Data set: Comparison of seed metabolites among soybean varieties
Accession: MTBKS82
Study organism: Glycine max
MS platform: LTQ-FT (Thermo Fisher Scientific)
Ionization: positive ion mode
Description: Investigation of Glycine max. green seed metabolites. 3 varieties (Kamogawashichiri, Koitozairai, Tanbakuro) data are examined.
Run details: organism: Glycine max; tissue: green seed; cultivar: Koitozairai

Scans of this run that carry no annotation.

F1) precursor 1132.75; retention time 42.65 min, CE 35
665.49	4
892.47	2
1043.58	4
1083.60	1
1101.45	100
1102.46	7

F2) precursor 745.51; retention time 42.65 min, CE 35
317.31	19
335.55	8
383.37	7
489.11	6
571.60	7
572.74	29
573.58	100
601.67	6
602.85	20
605.61	7
607.44	5
647.43	6
656.60	6
694.06	20
694.86	13
725.61	11
726.63	15
727.54	18

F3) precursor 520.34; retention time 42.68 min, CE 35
184.14	52
185.25	2
271.18	1
502.42	100
503.47	26

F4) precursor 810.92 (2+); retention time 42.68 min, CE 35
666.19	19
680.05	56
681.09	14
722.65	16
727.77	4
736.61	100
737.55	25
788.03	14
788.86	5
793.73	11
994.55	4
1065.53	7
1066.65	6
1164.58	21
1165.56	15
1166.75	4
1221.64	10
1222.61	5

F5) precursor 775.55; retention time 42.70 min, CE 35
255.51	15
317.55	16
333.20	16
405.14	21
488.94	19
548.89	15
573.52	46
613.37	75
614.48	20
615.47	17
655.58	26
697.42	33
721.70	20
739.44	59
746.59	14
755.58	36
756.97	18
757.58	100

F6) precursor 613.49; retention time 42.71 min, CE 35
335.24	10
337.41	11
397.30	8
399.35	7
449.38	11
489.55	14
503.45	27
504.65	10
517.47	9
521.44	43
522.52	14
529.56	8
539.44	21
540.46	9
557.61	9
577.58	9
595.51	100
596.55	38

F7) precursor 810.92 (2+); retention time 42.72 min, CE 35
666.17	22
680.10	58
681.09	10
722.65	14
727.70	9
736.64	100
737.58	19
788.09	12
788.99	4
792.73	4
793.63	5
994.52	4
1065.54	8
1066.58	5
1164.59	20
1165.60	10
1166.64	5
1221.68	8

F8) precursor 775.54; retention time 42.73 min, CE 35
387.14	10
479.53	12
521.53	11
573.63	11
603.07	13
613.56	56
614.52	16
633.56	13
655.46	12
663.50	17
679.53	12
697.36	24
721.41	36
730.34	10
739.58	55
756.09	41
757.44	100
761.99	15

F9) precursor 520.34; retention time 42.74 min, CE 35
166.17	1
184.10	49
185.02	3
498.35	1
502.39	100
503.42	26

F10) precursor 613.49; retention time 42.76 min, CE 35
333.35	7
335.56	7
337.22	12
398.32	6
399.39	6
475.55	6
489.57	11
503.51	25
517.39	7
521.50	44
522.54	13
539.47	21
540.64	8
543.48	7
557.55	8
577.75	8
595.47	100
596.55	30

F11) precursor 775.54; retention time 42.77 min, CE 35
361.54	11
405.20	18
461.05	16
479.40	16
573.50	22
611.60	15
613.57	67
614.61	16
645.53	18
662.43	22
663.46	19
664.48	16
685.43	11
697.20	12
721.64	26
739.46	72
757.03	100
757.66	84

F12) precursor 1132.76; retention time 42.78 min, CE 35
665.36	7
892.48	3
1043.54	5
1083.54	2
1101.48	100
1102.42	5

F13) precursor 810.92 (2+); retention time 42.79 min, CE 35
665.84	10
666.56	15
671.34	5
680.09	62
680.96	13
722.67	20
727.68	5
736.66	100
737.63	18
787.89	10
788.54	9
793.33	7
1065.50	10
1066.60	5
1164.61	16
1165.59	11
1221.63	7
1222.71	5

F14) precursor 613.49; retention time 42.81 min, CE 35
241.14	7
333.55	7
335.35	17
337.45	13
399.43	7
450.50	6
489.46	10
503.51	18
517.44	8
521.44	41
522.47	13
529.61	11
539.42	31
543.61	7
557.56	8
577.52	7
595.51	100
596.52	29

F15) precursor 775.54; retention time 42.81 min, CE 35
371.18	12
387.38	11
461.24	14
477.45	11
480.37	12
497.18	15
573.77	10
611.72	20
613.51	67
614.41	20
633.00	16
635.42	11
662.47	13
679.64	25
721.53	27
739.53	42
756.30	22
757.53	100

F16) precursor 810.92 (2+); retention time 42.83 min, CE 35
666.00	17
667.09	6
680.01	55
680.88	12
722.58	17
727.75	8
736.64	100
737.58	19
788.14	15
793.61	6
994.54	4
1065.55	8
1066.46	5
1164.50	17
1165.54	10
1166.61	4
1221.64	7
1222.75	5

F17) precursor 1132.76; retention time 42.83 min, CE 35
665.53	2
892.43	1
1043.47	6
1083.58	3
1101.39	100
1102.49	4

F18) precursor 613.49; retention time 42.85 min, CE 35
333.30	10
335.38	18
337.41	13
397.42	8
398.44	7
399.42	7
449.34	9
489.56	11
503.46	25
504.45	9
521.56	40
522.60	13
529.42	8
539.49	25
540.62	8
543.50	8
595.51	100
596.54	30

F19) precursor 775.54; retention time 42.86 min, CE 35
351.33	10
375.81	11
405.31	12
479.16	15
555.27	10
573.33	9
611.59	13
613.55	73
614.64	12
645.41	22
697.33	22
702.59	11
721.43	56
739.48	73
755.38	23
756.40	17
757.36	100
758.12	11

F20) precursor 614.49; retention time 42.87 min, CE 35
335.32	13
337.38	7
341.39	5
383.44	7
489.41	8
503.36	23
504.45	8
505.43	6
521.48	38
522.52	11
529.45	8
539.48	21
540.57	9
557.35	8
559.65	6
577.49	7
595.51	100
596.51	29

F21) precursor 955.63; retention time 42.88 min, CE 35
333.52	1
335.32	5
336.37	1
337.34	2
503.44	2
504.53	1
517.57	2
521.37	4
522.49	1
539.43	2
543.51	2
557.56	1
595.52	15
596.53	4
613.48	100
614.49	29
739.26	2
757.50	3

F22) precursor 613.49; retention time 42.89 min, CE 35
333.40	8
335.40	16
337.30	12
397.46	8
489.60	10
503.50	24
504.54	7
517.49	9
521.45	44
522.54	19
529.56	8
539.51	26
540.53	9
543.39	13
557.57	10
577.57	8
595.50	100
596.61	45

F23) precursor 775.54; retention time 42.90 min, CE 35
335.45	10
351.43	10
353.39	9
405.22	30
461.39	19
492.29	10
569.94	15
573.59	19
613.58	98
614.69	15
634.40	10
644.34	10
679.66	13
697.60	25
721.41	16
739.35	72
755.94	14
757.38	100

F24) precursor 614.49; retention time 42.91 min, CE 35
333.29	8
335.27	16
337.38	9
475.31	9
489.30	7
503.38	22
504.50	7
517.51	8
521.51	37
522.46	18
529.31	8
531.54	7
539.62	23
557.68	9
577.39	7
595.47	100
596.50	37
597.49	9

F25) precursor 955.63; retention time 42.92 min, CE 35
333.34	3
335.44	5
337.39	2
475.36	1
489.01	1
497.40	1
503.52	3
515.21	1
521.49	3
539.53	3
595.48	14
596.56	5
613.48	100
614.52	26
757.37	5
758.34	2

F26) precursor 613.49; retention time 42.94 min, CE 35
333.40	6
335.42	9
337.33	11
397.43	6
399.42	6
449.42	6
489.35	11
503.41	22
504.48	6
521.47	36
522.53	15
529.44	8
539.55	21
540.51	7
543.52	6
557.51	7
595.52	100
596.54	27

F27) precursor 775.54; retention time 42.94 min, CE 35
297.02	9
335.41	10
405.24	35
479.44	11
575.08	10
613.52	98
614.54	30
625.70	11
655.35	11
667.66	9
677.65	13
697.57	23
703.44	9
721.56	39
739.46	66
740.40	8
756.77	24
757.42	100

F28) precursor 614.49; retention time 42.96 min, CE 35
333.28	8
335.31	14
337.41	16
477.29	7
489.46	12
491.05	7
503.52	19
504.59	9
521.44	45
522.49	20
539.41	30
540.53	11
543.56	7
557.41	10
577.57	10
595.52	100
596.52	48
597.58	12

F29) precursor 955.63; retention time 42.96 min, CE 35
333.23	3
335.23	7
337.35	4
489.44	1
503.41	3
517.54	1
521.47	4
522.56	2
539.52	3
543.55	1
577.68	1
595.53	16
596.61	4
613.53	100
614.57	30
757.32	6
758.08	2

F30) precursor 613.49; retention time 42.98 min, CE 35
187.13	6
227.24	8
333.45	11
335.41	18
337.34	12
351.44	8
397.51	7
423.37	7
489.52	13
491.52	8
503.45	20
521.53	35
522.55	13
529.60	7
539.51	20
577.55	7
595.53	100
596.61	41

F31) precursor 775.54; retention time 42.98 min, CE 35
313.38	8
335.21	11
405.29	17
419.64	7
479.35	14
505.24	8
573.58	7
595.31	11
613.57	77
614.48	19
679.59	12
697.54	21
721.49	39
739.44	42
740.49	13
755.38	9
757.37	100
758.53	10

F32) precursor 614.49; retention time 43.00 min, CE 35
335.38	14
337.48	10
411.47	6
475.49	8
489.41	15
503.44	22
504.45	11
521.43	36
522.49	13
529.47	7
539.54	23
540.64	9
543.49	10
557.57	8
577.61	7
595.53	100
596.55	35
597.58	10

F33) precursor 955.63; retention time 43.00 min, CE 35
333.28	1
335.41	5
336.48	1
337.39	3
429.44	1
489.48	2
503.53	2
521.52	3
522.61	2
531.50	2
543.43	3
595.53	15
596.60	4
613.50	100
614.63	31
757.46	6
758.52	1
775.24	1

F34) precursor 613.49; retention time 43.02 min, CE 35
241.35	8
335.49	14
337.33	11
341.39	7
429.24	10
475.45	9
489.47	11
503.43	26
504.55	9
521.50	46
522.60	10
529.56	11
539.49	27
540.56	10
557.66	9
577.61	11
595.46	100
596.52	30

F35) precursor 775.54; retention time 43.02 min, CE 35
335.44	9
405.28	18
479.16	8
497.05	9
613.44	63
614.50	22
625.61	13
633.64	8
655.79	10
679.35	8
697.56	19
703.74	15
721.36	52
737.57	8
739.24	65
739.90	17
756.85	25
757.51	100

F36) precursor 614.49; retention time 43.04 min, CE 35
241.25	7
333.28	8
335.35	15
337.41	9
383.52	7
475.46	7
489.54	15
503.56	24
504.60	7
521.53	37
522.56	13
539.60	23
540.57	7
543.53	9
557.52	7
595.54	100
596.52	41
597.63	8

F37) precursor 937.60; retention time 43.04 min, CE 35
303.22	42
348.45	22
380.85	23
404.98	37
434.20	30
479.49	50
488.83	100
517.53	64
570.95	23
573.62	24
576.57	44
595.04	25
613.46	48
739.31	49
757.40	63
775.44	19
865.38	14
905.65	50

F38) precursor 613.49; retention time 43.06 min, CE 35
333.18	7
335.41	12
337.46	9
369.42	7
475.57	7
489.60	8
503.44	23
517.19	8
521.49	46
522.48	16
529.39	13
539.47	27
540.48	14
543.42	11
557.41	11
577.60	8
595.51	100
596.59	29

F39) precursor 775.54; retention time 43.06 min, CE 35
335.30	18
405.27	10
443.37	7
461.39	10
479.30	12
613.45	78
614.46	15
655.53	7
663.82	10
697.26	16
698.36	15
703.48	19
721.60	27
739.49	62
740.35	8
755.33	8
756.31	11
757.44	100

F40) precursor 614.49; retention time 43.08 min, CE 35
261.34	6
333.31	6
335.26	12
337.32	13
355.42	5
477.45	7
489.37	8
503.47	21
504.46	9
521.46	35
522.58	14
529.54	7
539.44	16
540.54	12
543.34	9
577.50	7
595.48	100
596.53	45

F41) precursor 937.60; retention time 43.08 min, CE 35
314.29	46
377.75	51
479.64	57
613.52	48
627.64	72
677.43	47
696.63	32
739.36	61
741.66	66
757.62	100
775.31	46
780.61	27
836.84	49
837.55	27
887.37	28
901.98	58
906.50	43
908.63	64

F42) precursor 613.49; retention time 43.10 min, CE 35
241.30	8
261.26	9
335.44	22
337.43	14
415.45	8
475.55	7
489.43	9
503.39	25
517.42	8
521.49	54
522.49	20
539.52	35
540.52	11
557.59	11
559.57	9
577.55	9
595.42	100
596.43	31

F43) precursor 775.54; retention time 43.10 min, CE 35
335.24	9
405.39	9
461.31	10
479.26	9
595.10	8
613.53	100
614.50	26
655.33	9
662.67	10
679.72	15
697.47	16
703.65	14
721.54	47
739.42	61
740.48	19
756.65	17
757.48	83
758.72	13

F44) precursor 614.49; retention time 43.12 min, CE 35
261.27	6
333.27	11
337.45	8
363.42	6
447.48	6
489.53	14
503.51	17
504.42	7
505.50	7
521.46	37
522.50	17
539.61	24
540.58	9
543.49	9
557.44	7
571.66	6
595.46	100
596.48	32

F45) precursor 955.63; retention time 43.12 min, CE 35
333.22	2
335.26	7
336.45	2
337.43	2
489.66	2
503.47	5
521.47	3
529.65	2
539.58	3
543.62	2
595.55	17
596.53	6
613.47	100
614.60	27
739.66	1
757.47	6
758.59	1
775.17	1

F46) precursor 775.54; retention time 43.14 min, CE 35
335.35	14
385.45	10
405.32	19
443.31	10
479.29	20
595.64	22
611.48	16
613.50	79
614.66	28
679.47	11
697.42	17
703.50	22
721.52	71
722.50	12
739.40	83
756.73	22
757.44	100
758.47	20

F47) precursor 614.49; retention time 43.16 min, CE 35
333.34	6
335.44	14
337.32	11
475.46	8
489.41	9
503.37	28
504.56	10
517.46	8
521.49	46
522.50	12
529.51	8
539.51	26
540.52	8
543.46	11
557.56	7
595.46	100
596.51	40
597.58	6

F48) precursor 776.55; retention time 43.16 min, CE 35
324.47	6
335.40	9
405.21	11
479.37	9
571.91	7
611.49	7
613.59	60
614.65	14
637.54	6
679.42	9
697.47	13
703.78	7
721.52	27
722.54	13
739.39	37
740.48	19
757.37	100
758.41	47

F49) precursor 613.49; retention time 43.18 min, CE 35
261.34	8
333.31	11
335.61	12
337.25	14
475.52	9
489.43	12
503.52	28
504.55	9
517.53	7
521.46	50
522.57	15
539.46	30
540.48	10
543.44	11
557.34	12
577.55	7
595.45	100
596.55	32

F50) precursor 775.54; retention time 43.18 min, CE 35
335.34	16
353.35	6
369.44	8
405.31	8
461.19	6
479.25	8
613.51	100
614.57	11
665.20	10
667.39	6
679.26	8
697.50	15
703.68	9
721.56	44
739.36	56
756.40	14
757.41	95
758.45	19

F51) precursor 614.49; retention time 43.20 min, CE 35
333.28	6
335.36	10
337.48	12
489.36	12
503.41	22
504.65	7
517.51	6
521.49	34
522.51	14
529.56	8
539.55	21
540.45	10
543.42	8
557.51	9
571.36	6
577.59	7
595.51	100
596.50	32

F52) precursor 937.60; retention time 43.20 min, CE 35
313.45	21
405.32	34
457.56	19
479.50	32
570.16	20
593.67	60
595.39	19
641.24	19
655.83	29
699.32	20
707.46	33
739.35	42
757.62	100
775.41	24
829.49	69
884.81	22
901.51	19
905.98	24

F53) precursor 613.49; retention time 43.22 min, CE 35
261.20	6
299.34	6
323.41	6
333.29	10
335.26	10
337.40	15
461.48	7
489.43	15
503.45	19
515.41	8
521.44	43
522.57	10
539.54	26
543.38	7
559.57	7
577.52	6
595.45	100
596.52	28

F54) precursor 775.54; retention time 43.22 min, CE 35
335.36	6
405.34	17
423.32	10
459.51	6
479.30	9
497.45	7
613.55	100
614.60	16
663.01	7
679.52	13
697.54	14
703.55	8
709.68	6
721.37	42
738.47	7
739.49	43
757.35	100
758.42	9

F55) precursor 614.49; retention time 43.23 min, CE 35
187.36	6
333.30	10
335.34	13
337.24	13
489.50	10
490.50	7
503.53	23
504.40	7
517.41	11
521.43	45
522.49	23
529.54	8
539.49	25
540.51	11
557.53	8
559.66	7
595.53	100
596.55	30

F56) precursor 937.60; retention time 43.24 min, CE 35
479.16	58
569.49	22
570.32	100
577.76	53
679.24	19
683.61	27
697.62	24
721.64	59
739.44	62
757.21	96
763.14	32
775.75	40
794.97	33
838.83	20
840.30	31
858.05	26
901.48	21
918.17	25

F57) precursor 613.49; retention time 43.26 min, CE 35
241.29	7
333.22	7
335.35	11
337.42	9
489.56	10
501.48	6
503.44	18
504.44	7
515.44	7
521.51	41
522.61	17
529.68	9
539.51	25
540.54	8
543.51	7
557.48	9
595.48	100
596.49	28

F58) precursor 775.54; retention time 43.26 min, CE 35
335.39	13
405.26	14
479.36	14
497.56	6
563.67	10
595.45	9
613.49	82
614.60	26
655.42	9
663.20	12
679.45	16
697.55	13
703.20	12
721.55	54
738.79	7
739.57	69
756.68	28
757.49	100

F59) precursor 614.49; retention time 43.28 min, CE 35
259.20	8
333.37	6
335.29	14
337.40	11
489.49	14
503.45	22
504.47	7
515.35	6
517.38	7
521.55	34
522.52	16
529.49	6
539.46	24
540.59	6
543.45	7
577.59	6
595.52	100
596.51	39

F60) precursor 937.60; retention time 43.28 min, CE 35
313.24	17
314.51	16
397.75	27
410.25	48
461.20	30
527.75	38
561.62	22
581.26	26
607.64	24
609.41	29
613.41	21
619.46	16
729.81	54
757.23	100
798.24	25
900.59	19
903.86	19
905.46	25
